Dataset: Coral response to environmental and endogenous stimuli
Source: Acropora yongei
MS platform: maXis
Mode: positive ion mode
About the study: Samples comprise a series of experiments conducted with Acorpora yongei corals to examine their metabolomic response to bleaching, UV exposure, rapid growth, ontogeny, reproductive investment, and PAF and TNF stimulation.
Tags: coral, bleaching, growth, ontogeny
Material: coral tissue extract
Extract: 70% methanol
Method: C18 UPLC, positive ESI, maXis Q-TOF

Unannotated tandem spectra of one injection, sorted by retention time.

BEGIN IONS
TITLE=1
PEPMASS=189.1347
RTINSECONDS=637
134.0970 100
149.1203 72
160.1147 29
150.1246 19
148.1151 15
159.0864 15
174.1160 14
175.1403 14
133.0952 14
135.1030 14
174.1409 12
102.9535 11
173.1130 10
119.0717 7
END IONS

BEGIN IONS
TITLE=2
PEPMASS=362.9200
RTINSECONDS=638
158.9624 100
230.0580 46
226.9557 38
323.2485 24
90.9794 23
123.0767 23
275.1623 22
348.1783 22
361.1493 22
179.1413 22
236.1317 21
335.1895 21
232.0596 20
165.1268 19
249.1568 19
196.1159 18
361.2439 17
240.0531 16
291.2397 16
203.1708 16
173.0974 16
307.2331 16
END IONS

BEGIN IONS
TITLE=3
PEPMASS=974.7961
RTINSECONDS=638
430.9167 100
498.8996 82
226.9518 63
566.8858 60
362.9275 56
634.8784 36
702.8735 33
432.9222 32
838.8228 30
158.9636 28
568.8928 23
135.1003 19
363.9193 17
484.5020 17
494.5651 17
637.0467 17
309.1646 15
692.8274 15
431.9147 14
498.9589 14
265.9608 14
587.5557 14
END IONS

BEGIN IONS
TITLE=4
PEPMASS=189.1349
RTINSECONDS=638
134.0959 100
149.1205 47
135.1023 15
174.1173 14
121.0889 14
160.1058 14
146.0956 12
157.0947 12
106.0642 12
150.1225 11
173.1052 11
144.0810 10
159.0889 10
118.9697 9
122.0940 7
END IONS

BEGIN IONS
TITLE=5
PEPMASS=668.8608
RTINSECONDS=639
226.9513 100
362.9292 53
158.9658 46
430.9091 44
363.9327 26
462.8768 24
566.8874 21
489.0597 20
431.9209 18
200.9523 16
466.8415 16
135.0540 15
242.9292 15
464.9128 15
379.9150 14
634.8900 14
665.4890 14
553.3879 13
499.8973 13
566.9863 13
600.4917 13
394.8908 12
END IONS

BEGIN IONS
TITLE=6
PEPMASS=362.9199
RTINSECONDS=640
158.9640 100
226.9497 50
90.9771 43
230.0632 23
123.0786 17
149.1193 17
232.0657 16
349.1742 15
159.9687 15
211.0851 14
179.1399 14
104.9624 13
240.0654 12
177.1557 11
162.0647 10
134.1028 8
359.8909 7
159.0312 6
END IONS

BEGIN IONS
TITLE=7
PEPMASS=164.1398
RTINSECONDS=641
135.1055 100
134.0966 56
149.1180 46
148.1121 21
164.1419 15
119.0742 12
136.1060 11
120.0819 9
147.0969 7
108.0801 7
118.0683 7
133.0699 7
115.0539 6
93.0701 6
132.0800 6
91.0499 5
146.0957 5
121.0915 5
138.1451 5
150.1246 5
144.0355 4
128.8297 4
END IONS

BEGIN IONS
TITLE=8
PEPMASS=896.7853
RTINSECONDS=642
226.9527 100
362.9240 53
158.9633 44
420.8835 34
490.9095 32
488.8782 28
472.8978 27
430.9192 25
498.9037 25
200.9554 23
515.9127 22
265.9701 19
489.8651 19
364.9333 18
378.9146 18
570.8735 18
404.9219 18
393.3048 17
160.9745 17
170.0188 16
259.1213 16
327.1313 16
END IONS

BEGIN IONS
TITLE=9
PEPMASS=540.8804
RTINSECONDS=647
200.9521 100
226.9493 71
135.0050 44
132.9915 41
158.9626 40
252.8892 38
147.9981 36
375.9327 35
245.0983 34
201.0143 30
460.3695 29
301.0675 29
243.9313 28
130.9910 28
395.8218 28
202.9872 26
343.2336 25
198.9598 25
441.2712 24
201.9578 23
293.1403 23
406.1391 22
END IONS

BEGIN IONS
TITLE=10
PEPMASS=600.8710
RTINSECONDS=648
226.9493 100
362.9267 44
158.9642 39
498.8936 28
430.9164 18
447.2906 15
294.9325 14
226.9916 14
431.9068 13
395.3050 13
216.9234 13
144.1355 12
326.8988 12
336.2312 12
395.1332 12
396.8678 12
90.9756 11
379.9176 11
437.8706 11
282.0907 11
259.9189 10
395.8773 10
END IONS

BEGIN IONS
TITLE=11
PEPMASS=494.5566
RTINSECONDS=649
494.5625 100
226.9552 10
158.9635 9
151.9754 6
305.1450 6
357.1458 6
492.2971 5
226.1195 5
271.3185 5
230.0568 4
268.9503 4
439.2784 4
354.8965 4
235.1315 4
438.8531 4
156.9516 3
491.8336 3
425.2769 3
490.0345 3
491.0351 3
202.0564 3
284.3106 2
END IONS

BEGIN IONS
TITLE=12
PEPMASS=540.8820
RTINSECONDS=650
200.9519 100
336.9316 67
226.9540 66
265.9612 39
158.9613 24
243.9412 19
341.0478 19
294.9394 17
242.9227 17
226.9262 17
184.8880 16
269.9773 15
117.0605 15
268.9613 15
298.9242 14
404.9142 14
227.9542 14
269.0853 14
270.9806 14
330.8492 14
407.1995 13
422.2226 13
END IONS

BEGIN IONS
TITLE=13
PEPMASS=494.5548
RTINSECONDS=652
226.9504 100
213.1049 70
281.1441 70
252.9890 61
492.6016 57
123.0815 56
271.8914 56
158.9611 54
233.0781 53
228.9492 51
237.1457 44
439.2613 43
381.2906 40
249.1576 39
163.0675 36
200.9564 36
349.1418 33
395.1437 33
216.9191 31
490.9378 21
445.3595 19
END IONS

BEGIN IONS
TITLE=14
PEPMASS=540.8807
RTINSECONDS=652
200.9538 100
336.9279 75
226.9517 50
265.9623 49
270.9764 24
242.9176 17
507.8057 17
173.0848 16
391.9694 15
339.9072 15
434.9093 14
158.9625 14
390.8591 13
431.0002 13
497.2903 13
135.0012 12
243.9391 12
269.9621 12
421.8768 12
426.8497 12
267.9679 12
181.0500 11
END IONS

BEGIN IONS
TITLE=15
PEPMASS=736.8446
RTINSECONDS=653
226.9531 100
362.9276 46
294.9387 42
702.8735 37
469.9307 35
430.9201 33
498.9063 26
431.9217 26
634.8820 26
158.9630 21
567.8947 20
381.2942 19
324.8686 14
566.9271 14
218.9077 14
472.9262 14
569.8581 14
709.1417 14
207.1678 13
328.2239 13
545.3754 13
356.2239 13
END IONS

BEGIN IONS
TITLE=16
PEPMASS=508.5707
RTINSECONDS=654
243.9420 100
132.9877 64
270.3170 63
298.9184 61
107.9688 59
371.1638 57
279.1586 55
207.0303 54
226.9510 54
158.9625 52
301.2109 52
332.2237 51
197.9517 48
479.4088 44
203.0635 42
338.2944 42
505.3283 42
207.0962 40
237.1149 39
241.1526 39
260.8838 38
394.2735 38
END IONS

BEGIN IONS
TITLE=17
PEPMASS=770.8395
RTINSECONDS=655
226.9508 100
362.9276 45
430.9123 28
294.9354 15
158.9634 13
566.8887 11
498.8989 10
265.9636 9
634.8882 8
445.0089 6
430.9775 6
702.8781 6
568.9204 5
499.8948 5
349.1885 5
193.0813 4
230.9308 4
508.5750 4
432.9091 4
228.9516 4
242.9350 4
297.0003 4
END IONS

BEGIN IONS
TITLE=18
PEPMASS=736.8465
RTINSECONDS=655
226.9507 100
430.9152 66
362.9250 42
498.9182 29
345.2019 21
227.9585 18
158.9646 18
634.8682 18
635.8859 18
226.9950 15
245.1361 15
246.1205 15
472.9493 15
566.8799 15
703.8492 15
242.9164 15
310.9057 14
488.9312 14
245.1143 14
634.9528 14
227.0160 14
345.2392 14
END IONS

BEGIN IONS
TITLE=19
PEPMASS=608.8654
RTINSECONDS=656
200.9501 100
336.9236 58
265.9615 42
226.9476 35
404.9128 32
172.1134 17
401.9288 17
362.9292 14
388.9303 13
363.9211 13
245.1103 12
335.0820 12
229.9512 12
268.9363 12
378.9116 11
204.9579 11
527.8627 11
266.9599 11
353.2115 11
583.8681 11
607.3632 10
197.9754 10
END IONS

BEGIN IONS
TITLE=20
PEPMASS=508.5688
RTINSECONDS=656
158.9684 100
129.9882 94
107.9700 89
371.1687 87
278.1465 82
193.0848 72
217.9383 71
230.9361 69
372.1793 68
186.0852 65
174.9368 61
218.9266 58
364.2515 58
261.1744 57
197.9838 56
216.9230 56
343.1408 53
226.9432 50
467.2863 50
253.8803 49
489.4400 42
325.2177 39
END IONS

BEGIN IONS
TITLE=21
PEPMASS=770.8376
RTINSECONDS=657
226.9520 100
430.9106 83
362.9254 66
294.9382 27
158.9622 16
566.8791 15
363.9275 13
227.9547 8
498.9042 7
366.9310 7
90.9789 6
502.9349 6
504.8668 6
226.7818 6
366.3023 6
410.2242 6
431.9222 6
341.1279 5
499.9135 5
634.8754 5
327.8940 5
540.8735 5
END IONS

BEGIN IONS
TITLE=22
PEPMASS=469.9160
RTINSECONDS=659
129.9873 100
197.9729 39
200.9528 34
226.9519 23
467.5372 20
230.0605 17
270.9162 16
339.9493 16
199.9972 16
177.0944 16
158.9657 15
217.0379 15
408.2271 15
314.1034 14
132.9836 14
411.1481 12
130.9979 12
144.1356 12
468.2949 11
312.3142 10
395.3275 10
350.9532 9
END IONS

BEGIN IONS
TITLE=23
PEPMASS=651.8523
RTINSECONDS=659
226.9512 100
265.9601 31
227.9493 29
158.9660 24
242.9235 20
362.9180 17
233.1163 16
243.9406 15
583.3649 14
292.2349 14
200.9483 13
445.9789 13
465.2078 13
255.9017 12
129.9886 12
401.9393 11
649.4617 11
174.9405 11
430.9052 11
566.7764 11
334.2311 10
443.9303 10
END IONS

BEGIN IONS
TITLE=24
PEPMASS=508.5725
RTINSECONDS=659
271.3062 100
107.9641 81
337.1591 81
209.0818 80
293.1848 78
491.2968 75
129.9840 72
367.1639 72
247.1091 70
226.9469 68
297.3397 64
469.3290 59
266.0023 58
377.2346 57
451.2816 57
309.3354 54
371.1827 52
405.3217 49
506.2255 46
216.8972 42
256.3126 39
505.7018 32
END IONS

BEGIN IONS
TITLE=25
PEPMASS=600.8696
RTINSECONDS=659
226.9518 100
430.9128 83
362.9286 34
294.9356 22
243.9502 19
158.9612 17
326.9128 17
107.9641 16
536.1818 16
597.5886 16
465.1477 15
566.8854 15
598.4096 15
336.9198 13
200.9468 13
394.8885 12
420.8777 12
266.9574 12
565.1382 12
560.3983 12
242.9193 11
462.8656 11
END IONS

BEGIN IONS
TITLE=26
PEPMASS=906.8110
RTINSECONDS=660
430.9148 100
226.9520 62
362.9280 62
498.9011 56
566.8911 33
634.8730 26
158.9620 26
702.8754 13
500.9175 12
770.8553 12
364.9234 11
431.9189 9
774.8953 8
499.9109 8
666.8347 8
568.8969 8
604.2407 8
265.9630 7
242.9252 7
694.8273 7
226.9796 7
479.9814 7
END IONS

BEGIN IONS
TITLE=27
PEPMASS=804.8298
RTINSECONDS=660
226.9514 100
430.9128 51
498.9044 43
566.8962 41
362.9291 37
500.8927 32
336.9199 26
294.9328 25
598.8621 23
558.8534 21
532.8546 21
704.8461 21
227.9551 19
634.8831 19
539.3655 19
158.9633 17
530.8543 17
516.8972 17
540.9058 16
770.8564 16
393.3076 16
669.8856 16
END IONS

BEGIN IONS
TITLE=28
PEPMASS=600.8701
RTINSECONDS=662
226.9521 100
430.9120 37
158.9669 33
200.9573 23
362.9248 23
566.9064 19
297.0998 18
572.8575 18
336.9305 17
404.9214 17
534.3726 17
366.9240 16
447.9103 16
420.8739 15
598.4684 15
413.2616 14
566.8707 14
498.9018 14
363.9300 14
394.8920 13
227.9497 13
294.9454 13
END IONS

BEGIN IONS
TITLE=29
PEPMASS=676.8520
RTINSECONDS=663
404.9218 100
336.9246 53
472.8982 41
265.9614 35
362.9251 34
226.9494 32
430.9105 32
406.9329 29
448.9137 26
540.8940 25
469.9294 24
200.9530 23
401.9398 22
647.8812 22
566.8909 21
328.1219 21
419.1653 20
305.0977 19
474.9287 19
515.8961 19
534.3915 17
498.9007 16
END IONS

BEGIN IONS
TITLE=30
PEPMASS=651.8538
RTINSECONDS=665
226.9510 100
242.9212 30
362.9272 24
200.9552 24
243.9423 22
265.9622 21
311.9346 19
158.9660 18
175.9495 17
270.9818 16
310.9242 16
625.8286 16
401.9513 15
83.9093 15
107.9644 14
437.2135 14
408.8876 14
333.9475 13
311.0073 13
193.0895 13
275.1683 13
294.1399 13
END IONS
